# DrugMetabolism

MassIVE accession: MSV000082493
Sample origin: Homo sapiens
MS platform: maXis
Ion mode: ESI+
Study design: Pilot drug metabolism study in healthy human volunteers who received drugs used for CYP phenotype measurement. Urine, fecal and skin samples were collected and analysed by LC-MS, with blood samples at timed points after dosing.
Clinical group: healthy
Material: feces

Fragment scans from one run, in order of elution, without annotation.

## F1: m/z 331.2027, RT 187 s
m/z: 124.0739,134.0931,149.0570,150.0624,162.1261,166.9685,206.1162,207.1234,208.1320,209.1333,311.1867,313.2712,314.1501,331.2026
height: 9,10,100,6,4,4,56,30,71,7,7,4,4,60

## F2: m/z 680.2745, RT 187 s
m/z: 206.1177,208.1335,278.1199,307.1477,322.1100,323.1155,329.1864,331.2021,332.2061,333.2148,337.1018,365.1365,366.1394,449.2173
height: 22,17,9,4,12,6,11,100,20,5,7,11,5,5

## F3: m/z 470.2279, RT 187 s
m/z: 166.9801,180.1002,195.1462,343.0987,345.1475,346.1475,363.2535,418.1840,449.1967,452.1505,467.2209,467.2694,468.1977,470.2253
height: 7,19,7,7,100,17,8,12,7,8,8,18,10,31

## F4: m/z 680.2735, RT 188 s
m/z: 206.1180,207.1241,208.1328,278.1197,322.1102,329.1892,331.2021,332.2047,337.1072,365.1377,403.1998,447.1952,511.2003,555.1906
height: 22,6,17,13,18,5,100,21,6,11,5,11,5,9

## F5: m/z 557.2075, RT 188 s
m/z: 180.1005,205.0609,208.1351,209.1358,245.0887,280.1378,324.1228,337.1178,347.1224,368.0668,463.1698,537.2390,539.2730,554.1752
height: 10,7,100,23,7,6,11,8,7,7,6,8,8,10

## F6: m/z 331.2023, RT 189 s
m/z: 124.0705,134.1016,149.0579,150.0607,206.1179,207.1353,208.1315,225.1088,254.1917,283.1396,295.0847,295.2186,315.1581,331.2046
height: 16,13,100,16,45,9,75,12,10,10,10,11,9,53

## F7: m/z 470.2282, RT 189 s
m/z: 180.0982,208.1413,231.1168,318.1537,331.1884,345.1429,346.1458,347.1551,408.1958,412.1920,451.3211,468.2055,468.3041,470.2325
height: 7,7,7,7,8,100,16,7,8,7,7,16,7,15

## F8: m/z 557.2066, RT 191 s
m/z: 136.1108,180.1019,208.1324,209.1333,246.1461,303.1745,324.1258,325.1301,346.1269,387.2045,388.2277,399.2129,481.2466,555.2609
height: 5,10,100,7,6,6,62,10,5,6,6,6,6,9

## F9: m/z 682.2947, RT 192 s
m/z: 206.1145,207.1194,208.1324,209.1379,322.1171,331.2033,332.2076,333.2186,334.2237,337.1050,338.1102,365.1361,366.1425,405.2176
height: 17,7,43,9,8,100,16,57,19,35,10,72,9,8

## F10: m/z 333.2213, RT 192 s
m/z: 119.0723,149.0586,185.0830,206.1202,208.1310,250.9779,251.2378,258.1690,265.0991,280.0703,283.0895,305.0204,331.0826,331.1301
height: 5,100,6,8,16,4,5,5,6,5,5,5,7,9

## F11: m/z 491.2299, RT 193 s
m/z: 143.0785,180.1044,297.0272,303.1639,363.1910,366.1436,367.1516,393.0658,419.3061,461.1759,474.2030,476.2573,489.2595,491.2307
height: 15,10,11,11,14,100,33,10,11,10,10,10,15,28

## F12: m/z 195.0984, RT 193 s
m/z: 81.0661,89.0574,109.0921,113.9365,135.0429,137.0962,173.0426,177.1232,186.9889,189.1384,191.0926,192.0930,195.1002
height: 7,8,5,5,33,8,6,6,9,6,12,10,100

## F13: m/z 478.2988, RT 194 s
m/z: 104.1025,124.0732,166.0851,180.0996,184.0772,190.0806,303.1717,380.3331,381.3355,382.3380,398.3433,399.3427,400.3459,478.2991
height: 3,4,3,8,5,3,7,37,18,6,9,6,3,100

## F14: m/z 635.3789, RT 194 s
m/z: 180.1002,303.1138,325.1492,329.1844,330.1810,331.1588,331.1940,380.1743,483.2483,632.2747,632.3102,633.2306,633.3091,633.3445
height: 7,6,7,100,22,4,4,5,4,4,5,6,10,8

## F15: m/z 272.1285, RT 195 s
m/z: 154.0617,178.0680,213.1163,221.0917,223.1222,226.2238,231.0258,245.1248,254.1520,255.0589,255.1179,257.0786,257.0996,272.1298
height: 6,7,7,9,9,8,10,6,7,8,13,9,7,100

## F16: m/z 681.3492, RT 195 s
m/z: 192.1012,206.1204,208.1327,266.1004,301.1577,331.2032,332.2092,333.2209,337.1029,365.1352,366.1388,389.1731,390.1802,681.3490
height: 34,24,41,26,17,73,23,38,74,100,27,27,20,16

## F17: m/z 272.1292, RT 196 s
m/z: 147.1233,167.0854,178.0594,198.1153,199.1269,201.0916,214.0826,222.0962,223.1257,255.0982,255.1862,258.1127,267.0570,272.1285
height: 8,8,11,9,10,10,9,10,8,13,8,8,8,100

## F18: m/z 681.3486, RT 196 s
m/z: 192.1002,208.1348,291.1779,301.1554,303.1783,331.2022,333.2203,337.1029,365.1357,366.1400,369.2248,389.1691,679.3311,681.3524
height: 36,29,21,34,17,22,44,94,100,19,16,38,18,26

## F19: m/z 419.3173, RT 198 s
m/z: 145.1009,151.1491,152.0701,180.0999,234.1184,235.1467,257.0309,273.1102,294.1440,343.1611,361.1693,363.2750,365.3042,401.2842
height: 91,100,64,79,72,62,60,66,85,64,60,64,70,68

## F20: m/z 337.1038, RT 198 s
m/z: 125.0807,130.0842,168.1216,179.0880,179.1129,207.1123,251.1747,256.0906,257.1520,264.1135,291.1728,309.0585,335.1862,337.1054
height: 1,1,1,1,1,4,1,1,1,1,1,1,5,100

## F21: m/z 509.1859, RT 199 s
m/z: 146.0906,180.1036,259.1369,278.1170,303.0779,303.1161,303.1536,304.1731,442.1194,461.5081,494.1630,506.2845,507.2463,507.3071
height: 13,13,28,13,12,100,18,13,13,14,12,19,17,14

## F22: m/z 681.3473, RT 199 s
m/z: 192.0981,266.1027,291.1697,293.1829,301.1545,303.1686,317.1889,331.2050,337.1064,338.1153,365.1358,389.1696,391.1848,679.3400
height: 43,25,22,23,30,67,31,23,62,23,100,57,42,30

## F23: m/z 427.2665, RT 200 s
m/z: 99.0774,145.0971,157.1402,166.0839,180.1015,281.1650,380.2274,381.0075,382.6561,389.2603,408.2822,415.1471,425.2562,427.2649
height: 2,2,2,5,2,3,2,2,2,3,3,2,2,100

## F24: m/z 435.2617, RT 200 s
m/z: 116.0668,124.0692,172.1168,207.1128,208.1181,227.1246,229.1548,230.1655,255.1718,261.1100,292.2112,433.2194,433.2465,435.2621
height: 8,5,5,100,16,5,28,6,5,8,8,6,5,17

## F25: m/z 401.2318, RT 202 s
m/z: 148.1107,166.0854,167.0904,180.1013,181.1039,209.1275,254.1522,276.1467,291.1683,303.1711,304.1777,338.6899,374.2068,387.2162
height: 15,41,10,81,16,14,13,63,37,100,18,32,20,46

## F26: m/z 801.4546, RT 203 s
m/z: 148.1100,180.1029,209.1297,291.1653,303.1717,304.1718,374.2122,387.2145,499.2972,500.2903,511.2899,512.2943,676.3723,801.4535
height: 9,19,15,9,52,12,14,35,49,10,100,41,14,19

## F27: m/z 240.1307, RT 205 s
m/z: 105.0310,117.0881,123.0422,163.0746,164.0774
height: 19,13,2,100,11

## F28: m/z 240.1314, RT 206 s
m/z: 105.0307,117.0887,123.0411,163.0741,164.0774
height: 19,11,2,100,10

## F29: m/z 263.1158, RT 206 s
m/z: 261.1104,263.1160
height: 100,25

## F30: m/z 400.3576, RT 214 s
m/z: 86.0929,115.9581,225.1053,257.0983,271.1473,272.2069,306.1625,316.1985,316.9838,346.2355,378.0230,393.7018,398.3145,400.3573
height: 8,8,8,7,9,8,8,10,8,8,7,8,18,100

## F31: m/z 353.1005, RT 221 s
m/z: 80.9448,116.0684,125.0976,180.1004,225.1680,277.1185,289.2256,299.1182,311.1910,320.6606,351.0831,351.1789,351.2174,353.1027
height: 5,5,6,5,5,6,6,5,7,6,5,9,14,100

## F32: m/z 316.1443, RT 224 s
m/z: 124.0719,126.0883,149.0313,149.0589,150.0651,168.0825,180.0994,181.0976,206.0522,222.0412,224.0587,240.0487,303.1695,304.1774
height: 6,4,5,100,10,4,49,6,4,11,5,9,9,7

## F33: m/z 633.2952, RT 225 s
m/z: 180.1001,224.0661,301.1591,303.1728,321.2040,329.1227,347.1317,365.1363,454.2082,466.2047,508.2098,631.2676,631.3510,633.2932
height: 9,7,12,15,8,10,25,17,19,7,17,25,8,100

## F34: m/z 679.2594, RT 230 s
m/z: 266.1117,289.1453,304.1902,337.1094,337.1582,338.1094,365.1381,366.1390,367.1609,411.0551,413.1287,503.2383,524.3123,599.2865
height: 8,8,7,52,6,30,100,28,7,6,6,6,6,6

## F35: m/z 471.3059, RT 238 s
m/z: 80.9482,226.1310,233.0745,331.2154,371.1575,413.2611,414.2679,415.6996,435.2508,436.2577,445.2310,450.7150,453.3376,471.3085
height: 5,7,9,7,6,20,6,6,5,13,8,6,6,100

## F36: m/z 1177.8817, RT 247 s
m/z: 339.2684,357.2796,358.2828,359.2852,375.2901,376.2934,393.3015,767.5825,768.5838,785.5912,786.5947,787.5978,788.6004
height: 3,89,22,3,26,5,4,6,3,100,51,14,3

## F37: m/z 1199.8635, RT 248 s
m/z: 413.2676,415.2828,416.2861,417.2856,433.2912,434.2971,608.4213,807.5733,808.5775,809.5811,810.5832
height: 3,100,23,5,11,2,2,96,46,13,2

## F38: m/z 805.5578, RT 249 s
m/z: 357.2781,410.2585,411.2642,413.2672,414.2708,415.2810,416.2845,607.4109
height: 3,3,2,100,30,17,3,2

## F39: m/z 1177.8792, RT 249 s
m/z: 339.2686,355.2629,357.2795,358.2838,359.2938,373.2738,375.2899,376.2956,767.5804,783.5782,784.5775,785.5898,786.5939,787.5953
height: 5,10,100,28,4,8,22,8,6,24,26,63,39,8

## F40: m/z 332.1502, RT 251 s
m/z: 105.0301,149.0581,150.0612
height: 5,100,13

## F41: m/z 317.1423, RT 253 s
m/z: 99.9837,105.0211,135.0017,149.0578,149.9185,150.0611,225.0700,251.1709,261.1082,275.0403,279.2199,281.1144,283.0295,299.0645
height: 3,5,3,100,3,33,4,3,5,3,3,3,3,4

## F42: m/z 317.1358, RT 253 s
m/z: 105.0333,149.0583,150.0622,207.1855,223.0684,224.0673,225.0417,234.9661,279.1352,283.0962,297.1020,297.2257,299.1790,317.1358
height: 5,100,15,3,9,4,4,3,3,3,3,3,3,48

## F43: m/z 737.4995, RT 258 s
m/z: 143.0709,155.0985,169.1174,264.0006,307.0755,366.1453,367.2069,395.1305,422.8956,449.2515,555.2955,695.0020,734.3363,737.5079
height: 8,7,12,8,7,12,9,7,7,7,7,8,10,100

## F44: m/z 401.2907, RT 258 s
m/z: 121.0609,129.0827,233.0796,235.0902,295.0428,321.1991,326.9875,347.9897,377.0115,381.3236,399.0959,399.3103,399.3612,401.2900
height: 8,7,8,7,9,8,9,7,28,7,8,14,7,100

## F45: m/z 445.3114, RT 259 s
m/z: 77.0349,102.0728,148.0707,311.0615,318.9561,339.1385,348.9346,373.7054,398.9195,400.1218,407.0345,431.1511,443.0858,445.3155
height: 6,6,5,5,5,6,6,6,7,6,6,5,6,100

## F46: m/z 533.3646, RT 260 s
m/z: 170.9688,204.1469,210.8650,307.1467,371.2167,396.1111,417.2809,446.1183,474.0490,507.1324,522.4344,531.2964,531.3738,533.3694
height: 7,7,6,6,6,9,6,8,6,7,6,10,9,100

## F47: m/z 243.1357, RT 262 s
m/z: 182.9505,184.9463,201.9728,223.1400,227.0275,230.1049,235.9362,243.1360
height: 5,7,6,12,9,6,9,100

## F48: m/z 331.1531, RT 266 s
m/z: 149.0575,150.0542,218.8669,231.8702,252.9652,253.0042,260.9255,269.2727,276.0445,303.9622,311.0543,311.1392,315.8403,331.1509
height: 49,4,4,4,3,4,4,4,4,5,5,3,3,100

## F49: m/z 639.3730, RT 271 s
m/z: 89.0577,102.0536,159.1157,177.1123,184.1151,297.1651,337.1031,337.2022,365.1373,495.2784,505.5274,611.3338,633.7068,639.3756
height: 29,11,11,15,11,13,29,15,22,12,13,13,17,100

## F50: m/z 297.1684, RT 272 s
m/z: 95.0765,99.0738,121.0974,134.9556,168.0996,248.9494,257.2487,263.2407,277.2208,278.2281,283.1544,289.0183,295.2200,297.1700
height: 7,6,4,5,7,6,7,6,10,4,4,4,5,100

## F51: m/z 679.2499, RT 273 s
m/z: 337.1054,338.1109,339.1129,365.0857,365.1373,366.1392,367.1413
height: 63,17,2,2,100,24,3

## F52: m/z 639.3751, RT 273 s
m/z: 89.0523,144.0792,210.1139,221.1431,232.1279,272.8260,365.1364,408.2073,564.3774,622.6935,636.4324,637.3677,637.7183,639.3719
height: 6,6,7,7,6,6,7,8,6,6,6,7,7,100

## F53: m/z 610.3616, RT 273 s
m/z: 87.0391,133.0840,146.0964,165.0912,166.0888,177.1160,221.1367,247.2072,248.2077,586.0082,608.0173,608.3715,608.6990,610.3578
height: 7,5,4,5,6,5,6,5,4,4,7,13,6,100

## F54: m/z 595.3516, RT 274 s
m/z: 166.0908,177.1099,188.0997,210.1146,301.1568,302.1545,303.1684,311.2032,451.2370,588.3506,588.6935,593.3492,593.6844,595.3502
height: 4,3,4,5,13,4,3,4,4,6,4,14,20,100

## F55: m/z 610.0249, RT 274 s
m/z: 89.0558,127.1482,133.0802,144.0783,146.0956,165.0929,199.1308,311.2102,365.1309,452.2390,495.2612,608.0289,608.3602,610.0221
height: 6,6,6,8,7,6,5,4,6,4,7,7,19,100

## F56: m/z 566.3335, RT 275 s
m/z: 85.0982,89.0572,133.0832,166.0908,177.1161,188.1034,232.1294,291.2305,407.2091,558.6676,563.9907,564.3407,564.6740,566.3309
height: 4,8,10,5,4,6,4,4,4,4,6,10,13,100

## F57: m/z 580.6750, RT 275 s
m/z: 89.0529,124.0785,133.0866,165.0868,210.1144,247.2028,291.2306,365.1378,393.8934,523.3072,573.3408,578.6553,579.0150,580.6728
height: 4,5,10,3,3,3,3,5,3,3,3,8,6,100

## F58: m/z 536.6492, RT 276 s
m/z: 89.0566,133.0837,144.0768,166.0877,177.1106,188.1047,232.1313,240.1342,311.2042,407.2057,524.6805,534.6407,534.9763,536.6460
height: 7,4,3,4,5,3,3,3,3,3,2,11,17,100

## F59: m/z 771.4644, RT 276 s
m/z: 89.0562,133.0837,144.0726,177.1114,247.2086,254.1436,291.2375,292.2348,377.2417,760.9715,768.4584,768.9802,769.4813,771.4616
height: 3,5,2,3,4,3,3,3,2,4,3,20,20,100

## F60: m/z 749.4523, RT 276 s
m/z: 89.0552,133.0825,144.0736,177.1121,188.1024,221.1391,243.1555,247.2061,291.2343,451.2334,738.4594,746.9675,747.4739,749.4473
height: 3,8,3,3,2,4,3,3,2,2,3,22,18,100

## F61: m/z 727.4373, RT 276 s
m/z: 89.0559,133.0830,144.0755,166.0884,177.1099,199.1262,210.1163,247.2051,265.1648,291.2319,716.4446,724.9572,725.4565,727.4341
height: 3,5,2,3,6,3,2,3,3,3,2,20,17,100

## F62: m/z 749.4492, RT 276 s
m/z: 89.0560,102.0631,133.0846,155.0970,166.0898,177.1135,188.1034,221.1395,243.1498,247.2118,291.2254,746.9703,747.4714,749.4489
height: 6,3,6,3,4,2,2,4,3,4,2,27,23,100

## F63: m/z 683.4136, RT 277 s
m/z: 89.0558,133.0847,165.0899,177.1114,188.1039,291.2278,337.1032,338.1071,365.1382,366.1421,680.3967,680.9288,681.4314,683.4097
height: 4,6,2,9,2,2,5,4,13,12,2,12,10,100

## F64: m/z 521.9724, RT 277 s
m/z: 133.0824,147.0733,166.0877,175.0531,210.1257,243.1385,247.2049,291.2427,407.2067,451.2356,519.3312,519.9629,520.3032,521.9698
height: 3,3,3,3,4,4,4,3,3,3,5,11,5,100

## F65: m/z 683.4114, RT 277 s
m/z: 133.0842,177.1108,221.1367,243.1544,247.2090,291.2314,337.1077,365.1381,366.1359,672.4227,672.9147,680.9305,681.4312,683.4088
height: 8,5,3,2,2,2,3,4,3,3,2,19,11,100

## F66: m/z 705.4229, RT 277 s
m/z: 89.0569,133.0846,177.1118,188.1039,210.1171,221.1423,265.1654,291.2323,365.1398,366.1460,702.4133,702.9432,703.4462,705.4224
height: 2,6,4,2,3,2,2,3,7,3,4,13,9,100

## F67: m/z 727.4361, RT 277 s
m/z: 89.0577,133.0825,177.1089,221.1445,232.1259,243.1528,247.2054,291.2306,311.2043,716.4490,724.4230,724.9528,725.4576,727.4357
height: 3,3,4,3,2,3,3,2,2,3,3,18,10,100

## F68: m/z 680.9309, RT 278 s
m/z: 89.0562,133.0829,166.0901,177.1133,199.1241,221.1394,247.2086,291.2330,337.1089,338.1108,365.1373,672.4152,673.4126,680.9291
height: 16,26,16,29,10,11,12,18,31,13,100,17,11,86

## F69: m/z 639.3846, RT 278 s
m/z: 89.0556,133.0842,155.0967,177.1083,188.1006,199.1253,221.1342,247.2039,291.2344,628.8890,636.3639,636.9061,637.4111,639.3826
height: 2,6,2,2,2,3,1,1,2,2,1,11,7,100

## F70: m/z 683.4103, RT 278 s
m/z: 89.0548,133.0835,144.0751,177.1152,188.1026,199.1228,232.1279,291.2402,337.1072,365.1465,366.1428,680.9261,681.4321,683.4073
height: 5,3,2,3,3,2,2,4,4,3,4,10,9,100

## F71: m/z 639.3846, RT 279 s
m/z: 89.0543,102.0646,133.0863,165.0857,175.0989,177.1110,210.1192,221.1358,291.2335,595.8423,628.3924,636.9085,637.4039,639.3820
height: 2,4,8,2,2,2,3,3,4,2,5,12,8,100

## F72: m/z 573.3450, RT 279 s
m/z: 89.0568,128.1496,133.0812,177.1112,221.1387,291.2305,337.1154,451.2290,562.3616,562.8620,570.3271,570.8510,571.3599,573.3436
height: 2,2,7,7,4,2,2,2,3,2,4,4,3,100

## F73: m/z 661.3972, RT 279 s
m/z: 89.0559,133.0838,149.1309,221.1375,247.2061,265.1670,366.1389,650.9042,658.3875,658.9158,659.0471,659.4251,659.6836,661.3975
height: 3,7,3,3,3,3,3,4,3,8,3,9,3,100

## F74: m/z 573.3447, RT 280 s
m/z: 124.0742,133.0834,177.1155,199.1255,243.1528,247.2024,253.1501,337.1098,562.8500,570.6632,570.8424,571.0021,571.3452,573.3421
height: 3,5,2,2,2,3,3,3,6,4,5,3,4,100

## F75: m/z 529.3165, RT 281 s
m/z: 89.0565,144.0751,168.1178,177.1129,210.1186,221.1328,265.1641,291.2357,510.2810,518.3285,526.6457,526.9820,527.3083,529.3172
height: 3,4,3,4,3,5,3,3,3,3,5,9,5,100

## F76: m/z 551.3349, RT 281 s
m/z: 80.0516,87.0418,89.0565,133.0810,134.0973,177.1083,208.1340,270.1466,338.0764,386.0979,541.5521,548.8481,549.3621,551.3315
height: 3,3,6,3,3,3,3,3,3,3,4,4,5,100

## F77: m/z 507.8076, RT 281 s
m/z: 121.0545,124.0766,134.0974,177.1156,188.1033,239.0605,265.1635,300.2786,377.0789,431.2226,437.1679,451.2813,505.3292,507.8077
height: 5,6,6,11,6,5,5,5,6,8,6,6,7,100

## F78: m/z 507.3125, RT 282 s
m/z: 177.1057,199.1257,221.1394,221.8920,247.2089,334.1246,381.0097,408.1890,434.2468,442.0587,465.0762,503.8733,504.1313,504.3518
height: 100,67,74,95,93,62,69,69,81,64,67,79,83,69

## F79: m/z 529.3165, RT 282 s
m/z: 83.0821,85.0977,103.0355,121.0623,133.0879,203.1460,210.1152,221.1409,472.6648,484.0303,523.9003,526.6398,526.9788,529.3195
height: 8,16,7,7,11,7,9,16,8,10,9,21,25,100

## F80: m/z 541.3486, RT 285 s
m/z: 89.0561,124.0780,127.1461,133.0864,243.1547,267.1695,303.1661,348.1274,411.0047,452.3587,530.8512,532.6377,538.8338,541.3448
height: 15,6,6,7,8,7,6,7,7,6,6,8,6,100

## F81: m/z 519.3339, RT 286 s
m/z: 166.0883,177.1049,217.0809,218.1275,232.1283,283.1695,372.1492,463.2164,516.3303,516.8749,517.3295,517.3744,517.7012,519.3325
height: 6,6,7,5,5,6,6,6,11,7,14,56,6,100

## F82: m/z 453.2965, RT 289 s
m/z: 85.0790,99.1141,127.1472,133.0873,152.9996,177.1112,183.2174,195.1386,303.1665,323.2518,351.1983,424.8220,450.7889,453.2944
height: 3,4,2,2,2,6,2,2,2,2,2,2,5,100

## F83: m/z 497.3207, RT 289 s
m/z: 89.0536,113.1309,131.0942,133.0845,144.0767,155.0959,166.0957,177.1105,199.1308,221.1431,337.1133,494.3177,494.8387,497.3209
height: 2,3,2,2,4,2,2,4,2,2,2,3,4,100

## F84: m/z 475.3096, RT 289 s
m/z: 89.0531,124.0781,155.0939,164.1006,177.1115,210.1108,323.7285,396.2978,447.1725,454.1672,455.5512,473.3031,473.3434,475.3059
height: 3,2,2,2,3,2,2,2,2,2,3,2,6,100

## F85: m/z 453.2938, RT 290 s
m/z: 89.0562,125.1235,127.1494,133.0844,149.0561,155.0919,159.0417,177.1256,186.1200,199.1274,424.1714,450.7862,451.2469,453.2932
height: 7,2,2,5,3,2,2,2,2,2,2,6,2,100

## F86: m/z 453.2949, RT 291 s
m/z: 80.0530,89.0565,113.1241,124.0764,133.0832,134.0894,155.0950,177.1111,221.1439,337.1075,351.1982,351.7044,450.8154,453.2954
height: 1,3,2,3,6,2,3,6,2,2,3,2,2,100

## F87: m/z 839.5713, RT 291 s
m/z: 146.0830,184.2130,210.1184,395.2148,435.1130,499.0617,523.3012,675.0434,680.1110,690.6198,835.6049,836.6152,837.5668,839.5689
height: 1,1,1,1,1,1,1,2,1,1,1,2,2,100

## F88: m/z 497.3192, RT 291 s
m/z: 80.0483,85.0971,89.0566,122.0631,133.0834,155.0084,177.1174,210.1138,251.0126,301.0397,333.2118,437.3974,494.8076,497.3220
height: 1,2,3,1,2,1,2,1,1,1,1,2,2,100

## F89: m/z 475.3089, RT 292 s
m/z: 113.1308,133.0830,155.1009,166.0907,188.0981,210.1174,329.2018,334.1955,373.2265,443.3371,464.3149,464.8152,472.3043,475.3057
height: 2,4,2,2,1,2,1,1,1,1,2,2,1,100

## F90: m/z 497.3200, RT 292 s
m/z: 89.0537,105.0312,155.0963,166.0843,177.1117,199.1270,210.1179,265.1695,371.2336,395.2269,455.3235,486.3541,495.3408,497.3209
height: 5,4,2,2,2,3,5,3,2,3,2,2,2,100

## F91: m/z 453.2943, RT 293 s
m/z: 87.0417,89.0571,133.0821,155.0981,177.0890,177.1131,230.1476,232.1313,333.1626,351.2000,355.2144,450.2927,450.7826,453.2949
height: 1,2,8,1,2,4,1,2,1,2,1,2,4,100
